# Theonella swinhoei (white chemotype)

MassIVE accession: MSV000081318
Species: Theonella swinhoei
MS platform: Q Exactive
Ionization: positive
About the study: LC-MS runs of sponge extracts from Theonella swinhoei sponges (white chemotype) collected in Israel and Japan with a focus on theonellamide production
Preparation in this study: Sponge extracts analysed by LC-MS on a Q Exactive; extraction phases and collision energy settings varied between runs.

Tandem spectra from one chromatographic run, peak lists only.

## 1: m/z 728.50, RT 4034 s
157.1223 | 12; 175.1328 | 36; 233.1744 | 19; 389.2505 | 30; 447.2921 | 37; 505.3341 | 31; 506.3373 | 16; 563.3750 | 30; 564.3788 | 16; 621.4169 | 30; 622.4201 | 14; 679.4596 | 28; 680.4621 | 12; 725.8290 | 39; 726.1643 | 57; 726.4975 | 38; 726.8306 | 16; 728.4961 | 999

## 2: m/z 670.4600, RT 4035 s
175.1327 | 14; 227.2003 | 233; 285.0094 | 28; 299.0616 | 24; 355.0710 | 20; 359.0279 | 24; 360.0285 | 20; 361.0248 | 19; 389.2497 | 26; 447.2919 | 36; 505.3337 | 28; 563.3764 | 23; 621.4162 | 15; 641.4355 | 15; 667.7894 | 36; 668.1246 | 38; 668.4568 | 22; 670.4543 | 999

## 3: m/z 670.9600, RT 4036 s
149.0233 | 40; 157.1223 | 28; 175.1328 | 71; 227.2003 | 399; 228.2040 | 24; 233.1744 | 32; 283.2626 | 20; 285.0092 | 49; 299.0612 | 37; 355.0695 | 40; 359.0274 | 27; 361.0261 | 26; 389.2502 | 23; 447.2930 | 22; 505.3335 | 22; 563.3771 | 20; 668.4564 | 21; 670.9559 | 999

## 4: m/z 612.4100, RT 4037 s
157.1223 | 17; 175.1329 | 38; 227.2003 | 105; 233.1744 | 15; 285.0091 | 43; 286.0097 | 15; 299.0612 | 21; 331.2082 | 16; 355.0695 | 30; 356.0703 | 18; 389.2506 | 39; 447.2921 | 41; 448.2959 | 16; 505.3340 | 38; 563.3766 | 29; 609.7483 | 15; 610.0797 | 17; 612.4130 | 999

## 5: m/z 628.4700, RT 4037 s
149.0234 | 86; 175.1329 | 63; 227.2004 | 999; 228.2037 | 153; 447.2918 | 45; 569.3149 | 47

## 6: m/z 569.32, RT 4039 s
133.0861 | 22; 149.0233 | 29; 157.1224 | 22; 175.1329 | 37; 227.2005 | 173; 228.2037 | 24; 333.8159 | 19; 377.8055 | 63; 395.8163 | 35; 404.7919 | 23; 420.8083 | 36; 422.8033 | 287; 423.8044 | 63; 426.8281 | 19; 467.7990 | 21; 485.8118 | 30; 567.2771 | 22; 569.3143 | 999

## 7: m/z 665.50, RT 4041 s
157.1222 | 147; 167.0552 | 122; 175.1328 | 330; 225.0426 | 175; 233.1741 | 153; 239.0945 | 128; 285.0090 | 186; 299.0612 | 153; 359.0278 | 843; 439.2025 | 390; 440.2065 | 165; 447.2923 | 150; 495.2652 | 999; 496.2681 | 407; 505.3342 | 118; 551.3277 | 169; 621.4169 | 119; 663.4272 | 121

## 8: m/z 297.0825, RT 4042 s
130.1591 | 999; 131.1625 | 114; 144.1746 | 121; 283.0294 | 57

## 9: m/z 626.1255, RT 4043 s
149.0232 | 94; 157.1221 | 42; 175.1328 | 90; 227.2002 | 999; 389.2503 | 63; 447.2924 | 84; 481.8176 | 41; 505.3342 | 66; 563.3752 | 68; 569.3135 | 58; 621.4177 | 77

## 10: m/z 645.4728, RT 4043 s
157.1221 | 440; 175.1328 | 999; 227.2004 | 343; 233.1745 | 435; 347.1761 | 302; 380.2453 | 289; 389.2499 | 702; 409.2657 | 336; 413.2657 | 359; 438.2870 | 476; 441.2912 | 622; 447.2923 | 902; 467.3083 | 442; 496.3304 | 378; 505.3335 | 731; 563.3757 | 699; 621.4184 | 820; 622.4213 | 309

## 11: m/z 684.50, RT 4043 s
157.1221 | 393; 175.1328 | 990; 233.1744 | 454; 285.0092 | 787; 299.0612 | 403; 355.0694 | 512; 359.0277 | 999; 389.2499 | 667; 409.2658 | 529; 438.2867 | 470; 447.2922 | 857; 467.3073 | 542; 496.3289 | 398; 505.3337 | 745; 525.3502 | 433; 563.3756 | 713; 621.4185 | 781; 679.4598 | 921

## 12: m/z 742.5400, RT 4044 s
157.1222 | 261; 167.0554 | 258; 175.1328 | 657; 227.2004 | 254; 233.1746 | 286; 285.0090 | 312; 299.0613 | 999; 300.0620 | 286; 359.0279 | 485; 389.2506 | 330; 413.2657 | 362; 447.2923 | 452; 467.3082 | 255; 505.3339 | 398; 563.3762 | 394; 621.4181 | 441; 679.4598 | 469; 737.5016 | 521

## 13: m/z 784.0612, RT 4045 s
115.0756 | 580; 117.0912 | 972; 175.1328 | 461; 331.2076 | 283; 389.2504 | 732; 393.2968 | 803; 413.2648 | 375; 447.2923 | 999; 505.3344 | 914; 506.3377 | 323; 563.3758 | 834; 564.3790 | 292; 621.4171 | 793; 622.4226 | 301; 679.4604 | 872; 737.5002 | 718; 738.5007 | 391; 757.5118 | 304

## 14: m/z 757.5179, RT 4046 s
113.0599 | 22; 115.0755 | 116; 117.0912 | 205; 157.1222 | 39; 175.1327 | 85; 184.0732 | 23; 233.1740 | 31; 285.0089 | 37; 299.0607 | 31; 359.0280 | 24; 389.2496 | 40; 447.2930 | 56; 505.3345 | 50; 563.3752 | 51; 621.4168 | 44; 679.4595 | 39; 737.5016 | 40; 757.5172 | 999

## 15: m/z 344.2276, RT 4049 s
87.0446 | 42; 89.0602 | 999; 90.0634 | 41; 98.9846 | 356; 133.0860 | 393; 174.9922 | 52; 177.1122 | 50

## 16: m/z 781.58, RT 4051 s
175.1328 | 687; 227.2004 | 228; 233.1746 | 402; 255.2315 | 140; 389.2511 | 299; 393.2969 | 999; 413.2659 | 422; 447.2928 | 381; 467.3061 | 153; 495.2665 | 144; 496.3278 | 198; 505.3344 | 344; 525.3497 | 195; 563.3763 | 350; 621.4169 | 356; 679.4604 | 421; 737.5021 | 462; 738.5002 | 139

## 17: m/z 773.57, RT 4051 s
175.1328 | 324; 184.0738 | 138; 233.1748 | 178; 301.1398 | 158; 383.2036 | 675; 383.3111 | 119; 384.2070 | 167; 389.2504 | 171; 413.2657 | 671; 414.2688 | 236; 447.2925 | 251; 505.3326 | 210; 563.3750 | 255; 621.4183 | 205; 679.4597 | 261; 729.0006 | 94; 737.5007 | 254; 771.4861 | 999

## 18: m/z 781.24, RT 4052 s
175.1328 | 993; 227.2004 | 284; 233.1747 | 429; 389.2501 | 350; 393.2969 | 999; 409.2655 | 254; 413.2657 | 441; 438.2865 | 314; 447.2922 | 446; 467.3084 | 312; 505.3339 | 368; 525.3491 | 293; 554.3704 | 321; 563.3756 | 368; 583.3912 | 267; 621.4177 | 448; 679.4594 | 507; 737.5011 | 607

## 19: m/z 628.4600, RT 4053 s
149.0233 | 40; 227.2003 | 999; 228.2037 | 160; 389.2500 | 44; 422.8029 | 86; 447.2930 | 53; 563.3748 | 48; 569.3135 | 92; 621.4179 | 46

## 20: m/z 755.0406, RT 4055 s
115.0756 | 539; 117.0912 | 999; 157.1223 | 209; 175.1327 | 377; 227.2004 | 199; 331.2089 | 214; 389.2503 | 613; 447.2922 | 776; 505.3341 | 679; 506.3380 | 201; 563.3762 | 603; 564.3788 | 188; 621.4177 | 576; 622.4213 | 186; 679.4596 | 516; 680.4632 | 209; 737.5015 | 487; 738.5057 | 189

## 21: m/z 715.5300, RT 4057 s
149.0233 | 62; 157.1222 | 187; 159.1380 | 42; 175.1328 | 409; 176.1363 | 47; 227.2003 | 999; 228.2038 | 120; 233.1744 | 200; 291.2161 | 45; 389.2504 | 79; 447.2924 | 123; 505.3337 | 120; 563.3762 | 107; 621.4183 | 114; 679.4595 | 146; 680.4639 | 45; 713.5255 | 91

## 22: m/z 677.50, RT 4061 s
149.0234 | 179; 157.1223 | 490; 159.1379 | 141; 175.1329 | 999; 176.1362 | 120; 227.2001 | 121; 233.1747 | 423; 247.2056 | 145; 291.2298 | 126; 389.2520 | 207; 409.2673 | 100; 447.2916 | 275; 505.3337 | 258; 525.3503 | 134; 563.3756 | 287; 621.4191 | 332; 641.4321 | 121; 675.5074 | 162

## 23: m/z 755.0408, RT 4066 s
115.0756 | 670; 117.0912 | 999; 157.1221 | 211; 175.1328 | 359; 227.2006 | 198; 313.1982 | 170; 331.2089 | 237; 389.2505 | 596; 447.2924 | 595; 505.3338 | 581; 563.3761 | 542; 564.3792 | 186; 621.4182 | 497; 622.4207 | 174; 679.4597 | 434; 680.4614 | 175; 728.4933 | 217; 737.5002 | 414

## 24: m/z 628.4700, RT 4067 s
149.0233 | 88; 157.1221 | 40; 175.1329 | 81; 227.2003 | 999; 228.2037 | 164; 389.2501 | 54; 422.8028 | 47; 447.2925 | 63; 505.3342 | 54; 563.3763 | 47; 569.3140 | 42; 621.4180 | 52

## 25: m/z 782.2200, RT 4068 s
175.1327 | 613; 227.1999 | 211; 233.1736 | 328; 313.1971 | 87; 331.2082 | 190; 389.2512 | 418; 393.2963 | 999; 394.2999 | 109; 413.2672 | 461; 447.2911 | 553; 495.2643 | 234; 505.3367 | 428; 563.3759 | 547; 621.4183 | 505; 622.4219 | 101; 679.4594 | 504; 737.5023 | 515; 738.5031 | 95

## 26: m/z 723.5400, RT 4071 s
157.1222 | 386; 175.1328 | 889; 233.1746 | 422; 389.2502 | 746; 409.2660 | 386; 438.2870 | 421; 447.2924 | 849; 467.3078 | 425; 495.2635 | 340; 496.3287 | 390; 505.3339 | 863; 525.3495 | 432; 554.3704 | 298; 563.3762 | 837; 621.4176 | 903; 679.4598 | 999; 680.4644 | 267; 721.4747 | 779

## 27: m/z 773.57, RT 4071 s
175.1328 | 999; 184.0731 | 212; 233.1744 | 438; 285.0090 | 116; 299.0612 | 122; 301.1403 | 167; 355.0700 | 133; 383.2036 | 490; 389.2495 | 239; 413.2660 | 508; 414.2689 | 188; 447.2928 | 325; 505.3339 | 326; 563.3755 | 300; 621.4185 | 338; 679.4602 | 362; 737.5007 | 359; 771.4850 | 417

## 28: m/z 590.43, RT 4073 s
133.0860 | 839; 149.0233 | 314; 157.1222 | 520; 172.0942 | 431; 175.1328 | 941; 233.1741 | 346; 301.1405 | 312; 389.2505 | 494; 413.2657 | 999; 414.2684 | 368; 438.2861 | 333; 441.2981 | 396; 447.2927 | 543; 496.3286 | 332; 505.3341 | 426; 525.3504 | 341; 563.3768 | 426; 588.4563 | 372

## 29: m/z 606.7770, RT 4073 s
133.0859 | 999; 157.1222 | 389; 175.0752 | 206; 175.1328 | 775; 177.1122 | 225; 217.1044 | 217; 233.1745 | 323; 285.0091 | 226; 380.2448 | 279; 389.2502 | 462; 409.2649 | 334; 438.2866 | 312; 447.2929 | 629; 467.3072 | 275; 496.3292 | 222; 505.3345 | 495; 563.3756 | 440; 604.4086 | 301

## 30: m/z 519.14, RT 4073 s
130.1591 | 999; 131.1625 | 60; 133.0860 | 125; 149.0449 | 136; 167.0554 | 164; 223.0635 | 47; 225.0428 | 77; 239.0947 | 60; 281.0502 | 59; 299.0614 | 714; 300.0620 | 171; 301.0591 | 85; 344.9759 | 173; 345.9763 | 55; 359.0282 | 65

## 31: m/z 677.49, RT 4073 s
149.0233 | 107; 157.1222 | 430; 159.1378 | 95; 175.1329 | 999; 176.1358 | 125; 233.1745 | 392; 247.2052 | 119; 331.2087 | 97; 389.2519 | 276; 447.2917 | 381; 467.3067 | 140; 496.3286 | 98; 505.3333 | 391; 563.3754 | 333; 612.4088 | 92; 621.4171 | 360; 622.4255 | 127; 675.4966 | 114

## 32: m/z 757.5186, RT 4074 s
115.0756 | 225; 117.0912 | 321; 157.1224 | 62; 175.1327 | 110; 184.0732 | 56; 233.1740 | 42; 285.0093 | 91; 299.0608 | 80; 355.0701 | 43; 359.0283 | 79; 389.2509 | 62; 447.2931 | 71; 505.3338 | 66; 563.3765 | 71; 621.4172 | 61; 679.4610 | 68; 737.4995 | 52; 757.5173 | 999

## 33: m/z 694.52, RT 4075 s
149.0232 | 146; 157.1223 | 435; 159.1380 | 92; 175.1328 | 999; 176.1357 | 99; 227.2003 | 183; 233.1745 | 466; 291.2159 | 102; 311.2933 | 88; 331.2093 | 102; 389.2505 | 261; 413.2634 | 139; 447.2923 | 320; 495.2652 | 86; 505.3338 | 308; 563.3747 | 285; 621.4158 | 254; 679.4593 | 282

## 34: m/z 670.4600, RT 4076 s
149.0233 | 20; 157.1223 | 18; 175.1326 | 38; 227.2001 | 211; 233.1744 | 17; 285.0097 | 17; 331.2085 | 18; 359.0274 | 17; 389.2501 | 41; 447.2922 | 46; 448.2972 | 16; 505.3350 | 44; 563.3753 | 35; 621.4178 | 31; 667.7881 | 35; 668.1210 | 53; 668.4547 | 30; 670.4541 | 999

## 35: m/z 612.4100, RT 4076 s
157.1226 | 14; 175.1328 | 37; 227.2002 | 72; 233.1742 | 12; 285.0096 | 25; 313.1969 | 13; 331.2095 | 13; 355.0694 | 17; 389.2500 | 41; 447.2915 | 43; 448.2934 | 13; 505.3343 | 32; 506.3399 | 13; 563.3742 | 23; 609.7454 | 20; 610.0817 | 21; 610.4079 | 12; 612.4124 | 999

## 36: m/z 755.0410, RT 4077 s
115.0756 | 567; 117.0912 | 999; 157.1222 | 196; 175.1328 | 373; 227.2004 | 165; 233.1742 | 154; 331.2082 | 167; 389.2504 | 441; 447.2920 | 573; 505.3340 | 523; 563.3757 | 499; 564.3801 | 153; 621.4177 | 472; 622.4202 | 160; 679.4597 | 436; 680.4624 | 175; 737.5013 | 377; 738.5035 | 154

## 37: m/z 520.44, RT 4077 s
130.1591 | 999; 131.1625 | 90; 133.0859 | 200; 149.0448 | 134; 167.0554 | 204; 223.0635 | 72; 225.0428 | 109; 239.0947 | 64; 281.0500 | 62; 299.0613 | 809; 300.0618 | 258; 301.0589 | 141; 344.9759 | 176; 345.9762 | 71; 346.9738 | 48; 359.0281 | 68

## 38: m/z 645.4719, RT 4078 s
175.1328 | 690; 233.1743 | 308; 380.2453 | 317; 389.2504 | 770; 409.2660 | 499; 413.2656 | 285; 438.2869 | 482; 441.2907 | 288; 447.2922 | 999; 467.3074 | 459; 496.3288 | 403; 505.3340 | 822; 525.3506 | 318; 563.3760 | 763; 612.4122 | 347; 621.4176 | 919; 622.4212 | 320; 643.4370 | 370

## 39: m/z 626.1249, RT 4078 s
149.0232 | 88; 157.1223 | 47; 175.1328 | 99; 227.2003 | 999; 389.2503 | 75; 409.2662 | 45; 438.2871 | 48; 447.2923 | 97; 467.3072 | 42; 481.8166 | 51; 505.3338 | 78; 563.3761 | 88; 569.3141 | 90; 621.4178 | 92

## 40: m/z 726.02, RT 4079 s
115.0755 | 472; 117.0911 | 999; 175.1327 | 371; 313.1979 | 235; 331.2085 | 308; 389.2501 | 729; 447.2920 | 909; 448.2955 | 242; 505.3337 | 758; 506.3379 | 207; 563.3757 | 689; 564.3798 | 218; 621.4167 | 672; 622.4203 | 217; 679.4586 | 633; 680.4622 | 225; 699.4741 | 188; 724.2453 | 190

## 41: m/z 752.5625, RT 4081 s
108.0860 | 156; 115.0756 | 723; 117.0911 | 999; 118.0944 | 61; 133.0858 | 56; 157.1221 | 243; 159.1377 | 51; 175.1327 | 443; 227.2001 | 271; 228.2037 | 42; 233.1740 | 150; 389.2501 | 99; 447.2918 | 130; 505.3337 | 128; 563.3756 | 124; 621.4172 | 128; 679.4590 | 118; 737.5007 | 106

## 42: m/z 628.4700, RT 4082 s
149.0232 | 69; 175.1329 | 56; 227.2003 | 999; 228.2036 | 159; 389.2504 | 51; 422.8029 | 65; 447.2923 | 59; 505.3344 | 48; 563.3759 | 48; 569.3138 | 53; 621.4181 | 50

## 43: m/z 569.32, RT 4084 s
175.1329 | 26; 227.2003 | 110; 333.8156 | 29; 336.8027 | 27; 354.8132 | 30; 364.7973 | 28; 377.8055 | 101; 378.8064 | 27; 395.8161 | 52; 404.7917 | 37; 408.8165 | 23; 420.8084 | 54; 422.8031 | 467; 423.8038 | 109; 426.8271 | 37; 467.7992 | 32; 485.8118 | 50; 569.3141 | 999

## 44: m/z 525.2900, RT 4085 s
117.0912 | 9; 130.1591 | 11; 133.0860 | 9; 227.2003 | 44; 377.8057 | 9; 407.8165 | 41; 408.8172 | 14; 420.8082 | 35; 422.8030 | 57; 425.8269 | 79; 426.8276 | 29; 427.8273 | 13; 443.8374 | 30; 444.8383 | 11; 481.8165 | 27; 482.8172 | 12; 523.2518 | 13; 525.2875 | 999

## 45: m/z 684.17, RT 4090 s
157.1221 | 386; 175.1328 | 857; 233.1746 | 469; 380.2450 | 289; 389.2505 | 714; 409.2659 | 378; 438.2866 | 395; 447.2923 | 883; 467.3083 | 430; 496.3264 | 304; 505.3344 | 782; 525.3492 | 325; 563.3763 | 720; 564.3793 | 249; 621.4177 | 844; 622.4205 | 326; 679.4595 | 999; 680.4626 | 345

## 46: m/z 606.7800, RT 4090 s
130.1591 | 109; 133.0859 | 999; 157.1222 | 276; 175.0754 | 143; 175.1328 | 536; 177.1119 | 200; 217.1048 | 168; 233.1743 | 223; 380.2448 | 105; 389.2504 | 272; 409.2650 | 161; 438.2868 | 205; 447.2920 | 311; 467.3073 | 137; 496.3269 | 108; 505.3355 | 268; 563.3763 | 226; 604.4094 | 176

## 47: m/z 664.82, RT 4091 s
157.1223 | 393; 175.1328 | 799; 233.1742 | 376; 380.2459 | 272; 389.2505 | 531; 409.2659 | 355; 438.2870 | 407; 439.2029 | 462; 447.2925 | 717; 467.3077 | 373; 495.2652 | 999; 496.2671 | 422; 496.3293 | 277; 505.3344 | 493; 525.3519 | 263; 563.3763 | 514; 583.3922 | 244; 621.4175 | 594

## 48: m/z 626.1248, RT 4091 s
149.0233 | 115; 157.1222 | 65; 175.1328 | 134; 227.2003 | 999; 233.1749 | 56; 389.2513 | 80; 409.2664 | 42; 425.8281 | 46; 438.2872 | 59; 447.2920 | 107; 467.3076 | 48; 481.8166 | 49; 505.3343 | 74; 563.3771 | 84; 569.3145 | 64; 621.4183 | 96

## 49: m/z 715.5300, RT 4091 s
157.1223 | 158; 175.1329 | 356; 227.2004 | 999; 228.2038 | 110; 233.1745 | 168; 389.2516 | 59; 447.2923 | 79; 505.3346 | 82; 563.3766 | 78; 621.4196 | 80; 679.4585 | 96; 713.5276 | 129

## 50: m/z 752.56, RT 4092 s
157.1223 | 386; 159.1378 | 108; 175.1328 | 999; 176.1361 | 102; 227.2004 | 421; 233.1744 | 471; 234.1775 | 72; 291.2164 | 83; 309.2266 | 80; 313.1967 | 72; 389.2501 | 170; 413.2662 | 139; 447.2921 | 184; 505.3344 | 225; 563.3769 | 224; 621.4180 | 187; 679.4604 | 230; 737.5009 | 199

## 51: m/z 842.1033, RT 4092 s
117.0913 | 999; 149.0230 | 427; 157.1221 | 264; 175.1325 | 380; 233.1736 | 210; 389.2489 | 255; 447.2903 | 370; 505.3322 | 362; 563.3735 | 353; 564.3803 | 78; 621.4196 | 370; 622.4218 | 86; 679.4503 | 337; 680.4648 | 242; 737.4980 | 283; 738.5087 | 69; 795.5386 | 330; 796.5439 | 87

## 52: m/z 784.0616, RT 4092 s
115.0756 | 627; 117.0912 | 999; 157.1221 | 283; 175.1327 | 532; 233.1736 | 189; 389.2513 | 461; 393.2969 | 470; 413.2656 | 237; 447.2927 | 612; 505.3341 | 640; 563.3753 | 604; 564.3807 | 269; 621.4178 | 578; 622.4215 | 223; 679.4586 | 549; 680.4625 | 211; 737.5016 | 565; 738.5020 | 248

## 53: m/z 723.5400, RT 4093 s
157.1223 | 387; 175.1329 | 895; 233.1746 | 491; 331.2090 | 283; 380.2455 | 303; 389.2505 | 777; 409.2656 | 420; 438.2872 | 485; 447.2924 | 948; 467.3080 | 430; 496.3294 | 428; 505.3344 | 921; 525.3504 | 436; 554.3700 | 332; 563.3762 | 855; 621.4182 | 893; 679.4598 | 999; 721.4747 | 896

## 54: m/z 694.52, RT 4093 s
149.0233 | 161; 157.1223 | 419; 175.1329 | 999; 227.2002 | 218; 233.1746 | 474; 313.1981 | 159; 331.2090 | 195; 371.2393 | 130; 389.2502 | 564; 413.2657 | 171; 429.2823 | 145; 447.2924 | 740; 505.3342 | 646; 563.3761 | 659; 612.4146 | 134; 621.4180 | 557; 670.4544 | 153; 679.4604 | 462

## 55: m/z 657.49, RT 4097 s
157.1222 | 485; 175.1328 | 998; 176.1362 | 126; 227.2003 | 999; 228.2038 | 138; 233.1745 | 448; 331.2093 | 131; 389.2501 | 365; 413.2653 | 160; 429.2826 | 98; 447.2923 | 421; 448.2966 | 111; 505.3343 | 411; 563.3755 | 410; 564.3804 | 104; 621.4173 | 385; 622.4218 | 129; 655.3274 | 337

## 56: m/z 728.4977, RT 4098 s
101.0966 | 20; 108.0860 | 24; 115.0756 | 146; 117.0912 | 220; 149.0232 | 142; 157.1224 | 39; 175.1328 | 72; 233.1746 | 27; 389.2502 | 41; 447.2915 | 51; 505.3345 | 51; 563.3759 | 40; 621.4172 | 37; 679.4589 | 35; 725.8276 | 43; 726.1637 | 48; 726.4950 | 40; 728.4958 | 999

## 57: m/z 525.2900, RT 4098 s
117.0912 | 14; 133.0859 | 12; 227.2003 | 55; 375.8110 | 11; 377.8054 | 19; 407.8167 | 62; 408.8171 | 22; 413.2657 | 11; 420.8081 | 45; 422.8031 | 78; 425.8269 | 94; 426.8279 | 37; 427.8285 | 16; 443.8373 | 20; 481.8166 | 29; 482.8171 | 12; 523.2555 | 14; 525.2866 | 999

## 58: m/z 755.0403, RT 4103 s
115.0756 | 549; 117.0912 | 999; 157.1221 | 204; 175.1328 | 387; 313.1977 | 175; 331.2084 | 238; 389.2503 | 581; 447.2922 | 683; 505.3340 | 704; 506.3365 | 184; 563.3760 | 635; 564.3793 | 183; 621.4175 | 639; 622.4201 | 197; 679.4594 | 528; 680.4628 | 187; 737.5013 | 438; 738.5047 | 179

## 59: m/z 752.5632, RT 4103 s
108.0861 | 166; 115.0756 | 697; 116.0789 | 44; 117.0912 | 999; 118.0945 | 65; 133.0860 | 46; 157.1222 | 242; 159.1379 | 50; 175.1328 | 428; 227.2003 | 155; 233.1743 | 143; 389.2500 | 52; 447.2926 | 62; 505.3340 | 72; 563.3773 | 54; 621.4175 | 58; 679.4601 | 57; 737.4995 | 51

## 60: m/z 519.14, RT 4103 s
130.1591 | 999; 131.1624 | 52; 133.0859 | 105; 299.0613 | 104

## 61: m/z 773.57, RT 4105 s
175.1326 | 171; 184.0733 | 99; 301.1403 | 137; 383.2035 | 428; 384.2064 | 84; 389.2515 | 107; 413.2659 | 490; 414.2691 | 181; 447.2923 | 131; 505.3340 | 130; 563.3749 | 151; 621.4190 | 144; 679.4554 | 143; 728.9987 | 113; 737.5021 | 137; 744.8407 | 90; 745.1747 | 93; 771.4853 | 999

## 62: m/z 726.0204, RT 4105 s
115.0756 | 479; 117.0912 | 999; 157.1222 | 173; 175.1327 | 331; 313.1977 | 154; 331.2086 | 192; 389.2504 | 487; 447.2921 | 588; 448.2946 | 127; 505.3341 | 474; 506.3368 | 162; 563.3759 | 471; 564.3792 | 132; 621.4176 | 375; 622.4198 | 145; 679.4597 | 410; 680.4641 | 146; 699.4769 | 145

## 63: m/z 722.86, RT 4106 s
157.1222 | 423; 175.1328 | 999; 184.0732 | 227; 233.1745 | 486; 389.2496 | 248; 438.2870 | 183; 447.2921 | 265; 467.3078 | 235; 495.2646 | 427; 496.2665 | 141; 496.3320 | 123; 505.3334 | 316; 551.3281 | 123; 554.3718 | 128; 563.3748 | 256; 621.4189 | 262; 679.4597 | 392; 680.4630 | 142

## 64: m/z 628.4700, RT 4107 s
149.0231 | 87; 157.1223 | 60; 175.1327 | 139; 227.2002 | 999; 228.2038 | 167; 233.1744 | 49; 389.2518 | 58; 447.2923 | 67; 505.3326 | 41; 563.3760 | 56; 621.4155 | 49

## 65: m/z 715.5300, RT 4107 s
157.1222 | 107; 175.1328 | 254; 227.2003 | 999; 228.2039 | 104; 233.1745 | 112; 389.2510 | 66; 447.2925 | 78; 505.3341 | 72; 563.3765 | 87; 621.4177 | 90; 657.3688 | 50; 679.4594 | 82; 713.5302 | 117

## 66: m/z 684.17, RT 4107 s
175.1328 | 504; 233.1745 | 258; 331.2090 | 257; 380.2451 | 322; 389.2505 | 743; 409.2659 | 451; 438.2864 | 519; 447.2923 | 974; 467.3077 | 496; 496.3289 | 414; 505.3342 | 841; 525.3503 | 352; 554.3714 | 320; 563.3757 | 845; 621.4177 | 909; 622.4203 | 279; 679.4592 | 999; 680.4628 | 380

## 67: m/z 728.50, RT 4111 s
157.1221 | 17; 175.1328 | 49; 233.1742 | 24; 313.1974 | 12; 331.2083 | 12; 389.2507 | 33; 447.2922 | 54; 505.3349 | 45; 563.3766 | 35; 621.4166 | 38; 622.4186 | 16; 679.4592 | 37; 680.4650 | 17; 725.8302 | 41; 726.1644 | 79; 726.5007 | 46; 726.8354 | 12; 728.4960 | 999

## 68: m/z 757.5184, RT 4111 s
108.0860 | 119; 115.0756 | 389; 117.0912 | 660; 149.0231 | 65; 157.1221 | 122; 175.1327 | 271; 233.1745 | 117; 285.0096 | 77; 299.0607 | 101; 359.0274 | 78; 389.2491 | 82; 447.2924 | 99; 505.3354 | 119; 563.3765 | 113; 621.4164 | 94; 679.4581 | 106; 737.4983 | 72; 757.5170 | 999

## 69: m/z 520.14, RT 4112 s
130.1591 | 999; 131.1625 | 88; 133.0859 | 127; 299.0614 | 107

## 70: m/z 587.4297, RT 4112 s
130.1591 | 233; 157.1222 | 198; 175.1328 | 406; 227.2004 | 999; 228.2038 | 834; 233.1742 | 183; 313.2730 | 440; 389.2511 | 368; 413.2660 | 395; 422.8033 | 538; 438.2875 | 212; 447.2924 | 500; 485.8115 | 167; 505.3342 | 383; 551.5020 | 164; 563.3757 | 356; 584.8962 | 392; 585.3949 | 207

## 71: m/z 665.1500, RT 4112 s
157.1223 | 293; 175.1328 | 664; 233.1741 | 283; 380.2450 | 218; 389.2505 | 442; 409.2663 | 343; 438.2868 | 372; 439.2027 | 406; 447.2922 | 574; 467.3075 | 323; 495.2648 | 999; 496.2672 | 377; 496.3298 | 245; 505.3339 | 518; 525.3500 | 226; 563.3762 | 498; 621.4177 | 520; 663.4523 | 460

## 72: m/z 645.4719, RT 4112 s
157.1221 | 307; 175.1329 | 702; 233.1745 | 330; 380.2453 | 296; 389.2505 | 778; 409.2661 | 488; 438.2874 | 506; 447.2923 | 999; 448.2957 | 256; 467.3078 | 442; 496.3287 | 407; 505.3344 | 873; 525.3517 | 297; 554.3684 | 280; 563.3766 | 818; 612.4127 | 330; 621.4182 | 865; 622.4214 | 321

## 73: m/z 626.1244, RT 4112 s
149.0233 | 105; 175.1329 | 129; 227.2003 | 999; 233.1746 | 60; 380.2455 | 53; 389.2505 | 146; 409.2657 | 81; 425.8271 | 60; 438.2872 | 73; 447.2925 | 171; 467.3080 | 78; 481.8159 | 75; 496.3283 | 70; 505.3340 | 151; 563.3759 | 145; 569.3139 | 124; 621.4182 | 176; 622.4204 | 66

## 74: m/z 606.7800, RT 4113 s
133.0860 | 999; 157.1223 | 500; 175.0758 | 167; 175.1328 | 997; 177.1123 | 210; 217.1044 | 194; 233.1747 | 426; 380.2455 | 184; 389.2507 | 452; 409.2657 | 269; 438.2865 | 269; 447.2921 | 551; 467.3080 | 238; 496.3277 | 230; 505.3347 | 512; 525.3492 | 248; 563.3768 | 566; 604.4094 | 216
